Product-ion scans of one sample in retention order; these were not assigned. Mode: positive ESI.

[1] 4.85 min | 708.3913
**TOP (over 70%)** 120.081,233.164
**HIGH (30 to 70%)** 129.101,261.159
**MID (10 to 30%)** 110.071,187.109,189.085,216.133,217.136,234.168,262.161,270.143,317.180,332.194,401.216,498.253,509.269,611.340

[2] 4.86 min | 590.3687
**TOP (over 70%)** 177.110,226.154
**HIGH (30 to 70%)** 110.071,120.081,129.102,131.070,133.087,136.078,143.070,175.095,196.084,201.121,262.128,557.294,557.800,560.313,568.288,581.311

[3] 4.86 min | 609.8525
**TOP (over 70%)** 133.085,177.113
**HIGH (30 to 70%)** 129.101,131.071,144.078,166.087,175.096,188.101,199.104,221.137,235.104,603.325,603.824
**MID (10 to 30%)** 143.069,152.076,190.100,229.113,600.323

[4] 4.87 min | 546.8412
**TOP (over 70%)** 133.086
**HIGH (30 to 70%)** 177.112
**MID (10 to 30%)** 102.067,124.080,144.075,155.100,221.138
**LOW (up to 10%)** 111.072,117.090,131.069,134.088,146.093,159.092,166.089,175.097,178.115,188.101,199.124

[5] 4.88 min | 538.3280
**TOP (over 70%)** 133.085
**HIGH (30 to 70%)** 102.067,177.111
**MID (10 to 30%)** 124.080,146.093,155.098
**LOW (up to 10%)** 111.072,113.060,115.076,117.090,131.070,134.088,159.101,164.103,168.107,175.096,178.115,221.138

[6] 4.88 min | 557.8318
**TOP (over 70%)** 133.085,177.112
**HIGH (30 to 70%)** 144.076
**MID (10 to 30%)** 102.066,166.089,188.102,221.137
**LOW (up to 10%)** 124.080,131.070,134.090,146.093,155.099,175.096,178.115,199.094,210.116,262.124,265.165

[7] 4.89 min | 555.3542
**TOP (over 70%)** 133.085
**HIGH (30 to 70%)** 144.076,177.112
**MID (10 to 30%)** 102.066,124.080,155.098,166.090,221.138
**LOW (up to 10%)** 131.070,134.089,146.094,175.095,178.116,188.102,210.118,265.164,283.177,309.190

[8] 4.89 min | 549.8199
**TOP (over 70%)** 133.085
**HIGH (30 to 70%)** 144.076,177.112
**MID (10 to 30%)** 102.066,124.080,134.088,146.092,155.098,166.090,221.138
**LOW (up to 10%)** 122.065,175.095,178.115,188.104,283.176,349.181,435.216,523.274

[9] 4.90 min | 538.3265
**TOP (over 70%)** 133.084
**HIGH (30 to 70%)** 102.066,120.080,124.080,177.111
**MID (10 to 30%)** 47.070,129.102,136.072,146.093,155.098,175.107,208.032,217.132,234.123,263.117,284.129,396.183,444.234

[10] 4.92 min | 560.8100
**TOP (over 70%)** 133.085,177.112
**HIGH (30 to 70%)** 102.067,124.080,155.098
**MID (10 to 30%)** 117.091,146.093,221.138,560.808
**LOW (up to 10%)** 111.072,113.060,120.083,131.069,134.086,168.108,175.097,219.125,265.163

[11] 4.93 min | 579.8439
**TOP (over 70%)** 133.085
**HIGH (30 to 70%)** 144.076,166.089,177.112
**MID (10 to 30%)** 188.103,221.138
**LOW (up to 10%)** 102.067,124.080,131.070,134.089,155.098,175.096,178.115,199.124,210.116,265.163,309.189,375.197

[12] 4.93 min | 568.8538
**TOP (over 70%)** 133.086
**HIGH (30 to 70%)** 177.112
**MID (10 to 30%)** 102.067,124.080,144.076,155.099,221.138
**LOW (up to 10%)** 131.070,134.089,146.094,166.090,168.107,175.096,178.115,188.102,199.124,219.122,265.164

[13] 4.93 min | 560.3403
**TOP (over 70%)** 133.085
**HIGH (30 to 70%)** 102.067,177.111
**MID (10 to 30%)** 124.080,146.093,155.098
**LOW (up to 10%)** 111.073,113.059,115.073,117.089,131.069,134.089,159.102,168.106,175.095,178.115,199.124,221.138

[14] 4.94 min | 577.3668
**TOP (over 70%)** 133.085,177.112
**HIGH (30 to 70%)** 144.076
**MID (10 to 30%)** 102.067,124.080,155.099,166.090,188.102,199.123,221.138
**LOW (up to 10%)** 131.070,134.089,146.093,168.105,175.096,178.115,210.115,265.165

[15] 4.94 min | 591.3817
**TOP (over 70%)** 133.085
**HIGH (30 to 70%)** 177.112
**MID (10 to 30%)** 131.071,155.098,175.096
**LOW (up to 10%)** 110.071,117.091,120.078,124.080,134.089,142.028,147.034,159.101,166.092,178.115,237.123,309.190,535.705

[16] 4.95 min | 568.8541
**TOP (over 70%)** 133.085
**HIGH (30 to 70%)** 177.111
**MID (10 to 30%)** 102.067,124.079,144.076,146.093,155.098,221.138
**LOW (up to 10%)** 113.058,120.079,129.100,134.089,166.088,175.097,178.117,199.124,265.160,567.292

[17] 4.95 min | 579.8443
**TOP (over 70%)** 133.085,177.112
**HIGH (30 to 70%)** 144.077,166.089
**MID (10 to 30%)** 102.068,124.079,134.088,178.115,188.102,210.115,221.139
**LOW (up to 10%)** 131.069,146.091,155.098,232.127,243.153,265.165,287.147

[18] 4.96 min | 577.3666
**TOP (over 70%)** 133.086
**HIGH (30 to 70%)** 144.077,177.112
**MID (10 to 30%)** 102.067,124.080,146.092,155.097,166.088,221.138
**LOW (up to 10%)** 131.072,134.088,175.095,188.101,199.127,239.150,287.144,551.301,575.316

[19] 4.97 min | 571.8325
**TOP (over 70%)** 133.085
**HIGH (30 to 70%)** 110.071,120.078,144.077,177.111
**MID (10 to 30%)** 103.054,121.081,129.099,134.087,143.119,155.098,166.090,186.124,188.106,216.096,221.136,233.163,271.208

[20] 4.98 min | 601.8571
**TOP (over 70%)** 133.085,177.112
**HIGH (30 to 70%)** 144.076,166.089
**MID (10 to 30%)** 102.067,124.080,155.098,188.102,221.137
**LOW (up to 10%)** 131.069,134.090,146.092,175.096,178.114,199.124,210.116,265.165,309.189

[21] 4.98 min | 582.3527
**TOP (over 70%)** 133.086
**HIGH (30 to 70%)** 102.067,177.112
**MID (10 to 30%)** 124.080,146.093,155.098
**LOW (up to 10%)** 111.072,113.060,117.091,131.071,134.088,159.101,168.105,175.096,178.114,199.125,221.139,265.160

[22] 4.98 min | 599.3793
**TOP (over 70%)** 133.085,177.112
**HIGH (30 to 70%)** 144.076
**MID (10 to 30%)** 102.067,124.080,155.099,166.089,188.102,221.138
**LOW (up to 10%)** 117.089,131.070,134.089,146.093,175.096,178.115,199.125,210.115,265.164

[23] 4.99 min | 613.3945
**TOP (over 70%)** 133.085
**HIGH (30 to 70%)** 177.112
**MID (10 to 30%)** 134.090,175.097,221.138
**LOW (up to 10%)** 102.066,117.091,124.081,129.102,131.070,139.034,146.093,159.100,178.117,199.122,208.068,309.186,353.216

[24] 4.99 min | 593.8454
**TOP (over 70%)** 133.085
**HIGH (30 to 70%)** 144.076,177.112
**MID (10 to 30%)** 102.067,124.080,155.099,166.089,188.103,221.138
**LOW (up to 10%)** 111.072,131.070,134.089,146.093,175.096,178.115,210.113,243.121,265.164

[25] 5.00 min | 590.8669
**TOP (over 70%)** 133.085
**HIGH (30 to 70%)** 177.111
**MID (10 to 30%)** 102.067,124.080,134.089,144.076,146.093,155.098,166.089,221.138
**LOW (up to 10%)** 113.058,131.070,175.097,188.103,199.093,199.125,265.161,331.172

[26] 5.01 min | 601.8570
**TOP (over 70%)** 133.085
**HIGH (30 to 70%)** 144.076,166.089,177.112
**MID (10 to 30%)** 102.066,155.098,188.102,210.115,221.138
**LOW (up to 10%)** 124.079,131.070,134.088,146.094,175.095,178.114,199.122,232.128,265.163

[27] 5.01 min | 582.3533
**TOP (over 70%)** 133.085
**HIGH (30 to 70%)** 102.066,177.111
**MID (10 to 30%)** 124.080,146.093,155.098
**LOW (up to 10%)** 111.071,115.074,117.089,129.103,131.069,134.087,175.095,178.112,190.118,221.136,226.156,229.155

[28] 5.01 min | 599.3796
**TOP (over 70%)** 133.085,177.111
**HIGH (30 to 70%)** 144.076
**MID (10 to 30%)** 102.066,124.080,134.089,146.093,155.098,166.090,175.096,188.102,196.088,199.120,221.138
**LOW (up to 10%)** 117.089,210.115,309.190,597.328

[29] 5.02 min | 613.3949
**TOP (over 70%)** 133.085,177.111
**MID (10 to 30%)** 124.081,129.105,131.070,134.089,146.093,155.099,173.126,175.095,188.103,199.121,200.143,201.121,220.124,221.137
**LOW (up to 10%)** 102.066,144.076

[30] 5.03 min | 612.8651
**TOP (over 70%)** 133.082
**HIGH (30 to 70%)** 177.108
**MID (10 to 30%)** 102.064,124.077,144.073,155.095,166.085,221.133
**LOW (up to 10%)** 117.089,131.066,134.084,146.089,168.102,175.092,178.111,188.097,199.120,309.183

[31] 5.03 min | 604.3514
**TOP (over 70%)** 133.082
**HIGH (30 to 70%)** 102.064,177.108
**MID (10 to 30%)** 124.077,146.090,155.095
**LOW (up to 10%)** 89.056,111.070,113.055,117.088,129.098,131.066,134.086,168.102,175.090,178.110,199.120,221.134

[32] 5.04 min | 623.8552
**TOP (over 70%)** 622.015
**HIGH (30 to 70%)** 133.082
**MID (10 to 30%)** 144.073,177.108,539.993
**LOW (up to 10%)** 102.064,124.078,134.086,146.089,155.095,166.086,188.098,210.111,221.133,455.976,475.982,477.978,558.003

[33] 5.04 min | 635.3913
**TOP (over 70%)** 133.082
**HIGH (30 to 70%)** 177.107
**MID (10 to 30%)** 221.133
**LOW (up to 10%)** 102.064,113.058,120.078,130.048,131.066,134.086,136.072,144.071,166.084,175.093,182.048,188.101,265.158,309.184,353.212

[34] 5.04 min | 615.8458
**TOP (over 70%)** 133.082
**HIGH (30 to 70%)** 177.107
**MID (10 to 30%)** 102.065,144.073,155.094,166.085,221.132
**LOW (up to 10%)** 117.088,124.077,131.067,134.085,146.089,175.091,178.111,188.098,199.119,265.157,309.178

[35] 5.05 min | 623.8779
**TOP (over 70%)** 622.037
**MID (10 to 30%)** 133.087,540.012
**LOW (up to 10%)** 144.078,166.091,177.114,188.105,221.140,393.975,415.976,455.991,475.999,477.994,558.023

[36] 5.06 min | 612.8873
**TOP (over 70%)** 133.087
**HIGH (30 to 70%)** 177.114
**MID (10 to 30%)** 102.068,124.082,134.090,144.077,146.096,155.100,166.093,221.142
**LOW (up to 10%)** 111.073,131.071,168.107,175.097,188.104,199.128,353.221,611.330

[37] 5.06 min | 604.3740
**TOP (over 70%)** 133.087
**HIGH (30 to 70%)** 102.068,177.114
**MID (10 to 30%)** 124.082,131.072,146.095,155.100
**LOW (up to 10%)** 117.092,129.106,134.091,142.088,175.100,178.119,188.109,199.132,200.138,221.143,239.153

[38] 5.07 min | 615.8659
**TOP (over 70%)** 133.087,177.113
**MID (10 to 30%)** 102.068,124.082,134.092,144.078,147.077,155.099,166.091,171.114,175.098,188.106,201.128,215.144,217.138,221.139,331.175,331.184

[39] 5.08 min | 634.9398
**TOP (over 70%)** 133.095
**HIGH (30 to 70%)** 177.125
**MID (10 to 30%)** 102.074,124.089,144.087,146.104,155.110,221.155
**LOW (up to 10%)** 113.069,117.098,131.079,134.099,166.101,175.109,178.128,188.118,199.139,265.182

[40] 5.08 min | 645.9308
**TOP (over 70%)** 133.095,177.125
**HIGH (30 to 70%)** 144.087,166.102
**MID (10 to 30%)** 124.089,155.109,188.116,221.154
**LOW (up to 10%)** 102.075,134.099,146.104,175.108,178.128,199.138,210.131,232.147,265.183,309.212

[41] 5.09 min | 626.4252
**TOP (over 70%)** 133.095
**HIGH (30 to 70%)** 102.074,177.125
**MID (10 to 30%)** 124.089,146.104,155.110,623.077
**LOW (up to 10%)** 111.081,115.083,117.098,131.079,134.099,168.119,175.111,178.129,199.139,221.153,624.076

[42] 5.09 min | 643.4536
**TOP (over 70%)** 133.096,177.125
**HIGH (30 to 70%)** 144.087
**MID (10 to 30%)** 102.074,124.090,146.104,155.110,166.102,188.116,199.139,221.154
**LOW (up to 10%)** 131.079,134.098,175.108,178.128,210.131,243.169,265.183

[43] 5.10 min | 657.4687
**TOP (over 70%)** 133.095
**HIGH (30 to 70%)** 177.124
**MID (10 to 30%)** 131.079,144.086,175.110,221.155
**LOW (up to 10%)** 89.065,102.075,113.068,117.098,129.111,134.100,142.100,146.104,155.107,159.112,187.125,219.140

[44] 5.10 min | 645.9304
**TOP (over 70%)** 133.095,177.124
**HIGH (30 to 70%)** 144.087
**MID (10 to 30%)** 102.074,124.089,131.079,155.108,166.101,178.128,188.116,221.154
**LOW (up to 10%)** 117.100,134.098,146.103,175.108,210.130,265.184,309.214

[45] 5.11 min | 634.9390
**TOP (over 70%)** 133.095
**HIGH (30 to 70%)** 177.125
**MID (10 to 30%)** 102.074,124.090,144.087,155.109,166.101,221.152
**LOW (up to 10%)** 111.081,131.079,134.099,146.102,168.119,175.109,178.128,188.115,199.143,265.183

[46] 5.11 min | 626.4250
**TOP (over 70%)** 133.095,623.076
**HIGH (30 to 70%)** 624.076
**MID (10 to 30%)** 102.074,120.088,124.089,155.109,177.125,199.139,541.049
**LOW (up to 10%)** 110.079,111.079,117.099,129.111,134.099,146.103,221.154,540.039

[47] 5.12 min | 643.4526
**TOP (over 70%)** 133.095,177.124
**HIGH (30 to 70%)** 144.086
**MID (10 to 30%)** 102.075,124.090,155.109,166.101,188.117,199.140,221.154,232.143
**LOW (up to 10%)** 129.110,146.103,175.109,178.127,219.139,419.254,463.280

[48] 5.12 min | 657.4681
**TOP (over 70%)** 133.095,177.125
**MID (10 to 30%)** 102.074,124.089,134.097,144.086,146.104,155.110,166.101,175.109,199.139,221.154
**LOW (up to 10%)** 131.080,178.128,188.119,219.136,265.182,309.215

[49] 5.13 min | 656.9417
**TOP (over 70%)** 133.093
**HIGH (30 to 70%)** 177.121
**MID (10 to 30%)** 102.072,124.087,144.084,146.101,155.106,221.150
**LOW (up to 10%)** 131.077,134.095,166.099,168.115,175.106,178.125,188.112,199.136,265.179,309.207

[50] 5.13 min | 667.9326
**TOP (over 70%)** 133.093,177.121
**HIGH (30 to 70%)** 144.084,166.098
**MID (10 to 30%)** 102.072,155.107,188.112,210.127,221.150
**LOW (up to 10%)** 124.086,131.077,134.096,146.101,175.104,178.124,199.136,265.178,622.060

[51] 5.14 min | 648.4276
**TOP (over 70%)** 133.093
**HIGH (30 to 70%)** 102.072,177.121
**MID (10 to 30%)** 124.087,146.101,155.107
**LOW (up to 10%)** 89.064,111.078,113.065,117.097,131.077,134.096,159.110,168.116,175.105,178.124,199.135,221.150

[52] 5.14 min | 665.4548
**TOP (over 70%)** 133.093,177.121
**HIGH (30 to 70%)** 144.084
**MID (10 to 30%)** 102.072,124.086,155.106,166.099,188.113,221.150,622.060
**LOW (up to 10%)** 131.078,134.096,146.101,175.105,178.125,199.136,232.141,265.178

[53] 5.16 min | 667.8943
**TOP (over 70%)** 133.085
**HIGH (30 to 70%)** 144.076,177.111,622.026
**MID (10 to 30%)** 102.066,134.089,155.097,166.089,188.102,221.138
**LOW (up to 10%)** 124.079,146.093,175.096,178.115,199.124,210.114,265.163,623.030

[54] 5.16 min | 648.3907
**TOP (over 70%)** 133.085
**HIGH (30 to 70%)** 102.066,177.111
**MID (10 to 30%)** 111.072,124.080,131.070,146.093,155.099
**LOW (up to 10%)** 129.100,144.075,159.103,175.094,178.112,183.150,197.132,199.123,229.151,265.161

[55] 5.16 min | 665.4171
**TOP (over 70%)** 133.085,177.111,622.026
**HIGH (30 to 70%)** 102.066
**MID (10 to 30%)** 124.079,144.076,146.092,155.099,166.088,188.102,210.114,221.136,623.032
**LOW (up to 10%)** 129.102,175.096,213.084,245.076,265.162

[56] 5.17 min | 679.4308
**TOP (over 70%)** 133.085,177.111
**MID (10 to 30%)** 102.066,124.079,144.076,146.093,155.098,166.089,221.137
**LOW (up to 10%)** 117.090,131.069,134.088,168.105,175.095,178.114,188.102,199.123,265.163

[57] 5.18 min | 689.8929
**TOP (over 70%)** 133.082
**HIGH (30 to 70%)** 144.073,177.108
**MID (10 to 30%)** 102.064,155.094,166.085,188.098,221.132
**LOW (up to 10%)** 124.077,131.067,134.085,146.090,175.091,178.111,199.119,210.110,232.123,265.157

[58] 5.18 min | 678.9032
**TOP (over 70%)** 133.082
**HIGH (30 to 70%)** 177.108
**MID (10 to 30%)** 102.064,124.077,144.073,146.090,155.095,166.085,175.092,221.132
**LOW (up to 10%)** 117.087,131.066,134.085,168.101,178.110,188.097,199.121,265.158

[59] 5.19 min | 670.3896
**TOP (over 70%)** 133.082
**HIGH (30 to 70%)** 102.064,177.108
**MID (10 to 30%)** 124.077,146.089,155.095,221.133
**LOW (up to 10%)** 117.089,120.077,131.067,134.085,161.111,175.091,179.110,199.118,265.159,622.012,623.015

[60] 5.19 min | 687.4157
**TOP (over 70%)** 133.082,177.107
**HIGH (30 to 70%)** 144.073,166.085
**MID (10 to 30%)** 102.064,124.077,155.094,188.097,221.132
**LOW (up to 10%)** 117.086,146.090,175.090,178.111,199.120,210.110,232.121,265.158,685.360

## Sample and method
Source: Homo sapiens
MS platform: maXis
Preparation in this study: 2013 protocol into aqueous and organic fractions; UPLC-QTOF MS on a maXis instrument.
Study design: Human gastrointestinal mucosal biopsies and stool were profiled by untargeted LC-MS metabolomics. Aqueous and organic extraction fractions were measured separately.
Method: aqueous extract, maXis
Material: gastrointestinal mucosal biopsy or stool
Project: Human dataset
MassIVE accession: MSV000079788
